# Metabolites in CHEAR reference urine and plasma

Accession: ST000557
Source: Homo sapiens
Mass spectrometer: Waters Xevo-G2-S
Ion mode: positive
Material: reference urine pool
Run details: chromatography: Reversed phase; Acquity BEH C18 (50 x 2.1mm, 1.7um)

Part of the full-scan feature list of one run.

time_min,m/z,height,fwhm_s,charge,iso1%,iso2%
5.79,219.438,1.4e5,4,-,-,-
5.79,304.089,1.1e5,3,-,-,-
5.79,152.063,6.1e4,5,-,-,-
5.79,183.037,5.9e4,5,1,6,-
5.79,282.615,5.6e4,5,-,-,-
5.79,170.029,3.1e4,5,-,-,-
5.79,219.588,2.9e4,3,-,-,-
5.79,201.048,2.1e4,5,-,-,-
5.79,171.036,9.4e3,5,-,-,-
5.79,192.083,5.9e3,5,-,-,-
5.79,159.022,4.5e3,4,-,-,-
5.79,181.022,4.3e3,8,-,-,-
5.79,173.053,3.5e3,6,-,-,-
5.79,150.048,3.1e3,4,1,14,-
5.79,157.021,2.9e3,6,-,-,-
5.79,655.151,2.5e3,5,-,-,-
5.79,576.141,1.6e3,4,-,-,-
5.79,273.792,1.4e3,7,-,-,-
5.79,273.806,1.3e3,7,-,-,-
5.79,133.023,7.3e2,4,-,-,-
5.79,576.657,7.2e2,3,-,-,-
5.81,279.093,1.5e7,6,-,-,-
5.81,279.308,9.0e6,6,-,-,-
5.81,279.522,5.5e6,6,-,-,-
5.81,280.100,4.7e6,6,-,-,-
5.81,279.917,4.7e6,6,-,-,-
5.81,279.470,4.0e6,6,-,-,-
5.81,279.688,3.9e6,6,-,-,-
5.81,280.317,3.7e6,6,-,-,-
5.81,280.532,2.9e6,6,-,-,-
5.81,279.736,2.7e6,6,-,-,-
5.81,280.739,2.5e6,5,-,-,-
5.81,280.946,2.0e6,6,1,0,-
5.81,279.235,1.9e6,6,-,-,-
5.81,281.155,1.4e6,6,-,-,-
5.81,280.143,1.2e6,6,-,-,-
5.81,281.359,1.1e6,6,-,-,-
5.81,281.566,8.0e5,6,-,-,-
5.81,281.776,6.0e5,6,-,-,-
5.81,281.986,4.4e5,6,-,-,-
5.81,282.195,2.9e5,5,-,-,-
5.81,282.405,1.7e5,4,-,-,-
5.81,282.821,1.2e4,4,-,-,-
5.81,153.070,1.1e4,5,-,-,-
5.81,128.064,3.4e3,6,-,-,-
5.81,154.079,3.0e3,5,-,-,-
5.81,189.051,1.8e3,7,-,-,-
5.81,933.251,1.7e3,4,-,-,-
5.81,278.126,7.6e2,8,-,-,-
5.82,564.176,1.5e3,6,-,-,-
5.82,233.077,9.6e2,8,-,-,-
5.82,285.101,8.6e2,11,-,-,-
5.84,579.160,4.9e5,5,1,19,2
5.84,579.468,2.3e5,4,1,3,-
5.84,301.075,1.9e5,5,1,7,-
5.84,579.773,8.6e4,4,-,-,-
5.84,301.298,3.4e4,5,1,1,-
5.84,280.704,3.2e4,8,-,-,-
5.84,580.367,2.8e4,4,-,-,-
5.84,579.716,1.8e4,5,-,-,-
5.84,563.189,1.6e4,7,-,-,-
5.84,281.395,5.7e3,7,-,-,-
5.86,557.178,3.8e5,5,1,16,3
5.86,557.481,1.6e5,3,1,2,-
5.86,557.780,4.7e4,3,-,-,-
5.86,580.025,9.6e3,5,-,-,-
5.86,558.379,7.8e3,3,-,-,-
5.86,280.492,4.0e3,10,-,-,-
5.86,559.217,2.9e3,7,-,-,-
5.86,858.257,1.6e3,7,1,36,-
5.86,370.270,9.1e2,6,-,-,-
5.87,279.500,1.8e4,5,-,-,-
5.87,280.919,8.6e3,6,-,-,-
5.87,857.268,2.0e3,4,-,-,-
5.87,857.239,1.9e3,4,-,-,-
5.87,857.213,7.5e2,7,-,-,-
5.89,420.161,1.0e6,4,-,-,-
5.89,420.424,5.8e5,3,-,-,-
5.89,421.165,5.6e5,3,-,-,-
5.89,421.427,3.5e5,3,-,-,-
5.89,420.685,3.0e5,3,-,-,-
5.89,421.686,2.2e5,3,-,-,-
5.89,422.174,1.4e5,3,-,-,-
5.89,420.948,7.2e4,3,-,-,-
5.91,264.108,1.3e3,4,-,-,-
5.93,415.114,8.4e2,7,-,-,-
5.95,309.090,2.2e3,14,-,-,-
5.95,857.250,1.0e3,5,-,-,-
5.95,118.088,7.7e2,7,-,-,-
5.96,279.055,1.9e3,16,-,-,-
5.98,372.170,2.5e4,3,-,-,-
6.05,160.088,1.5e3,19,-,-,-
6.07,471.187,8.3e3,6,-,-,-
6.07,258.111,9.6e2,18,-,-,-
6.08,378.182,2.8e3,3,-,-,-
6.10,274.275,1.3e4,4,-,-,-
6.10,415.093,2.7e3,23,-,-,-
6.10,286.195,8.6e2,5,-,-,-
6.12,311.186,7.0e4,4,1,7,-
6.12,333.167,4.1e4,4,1,2,-
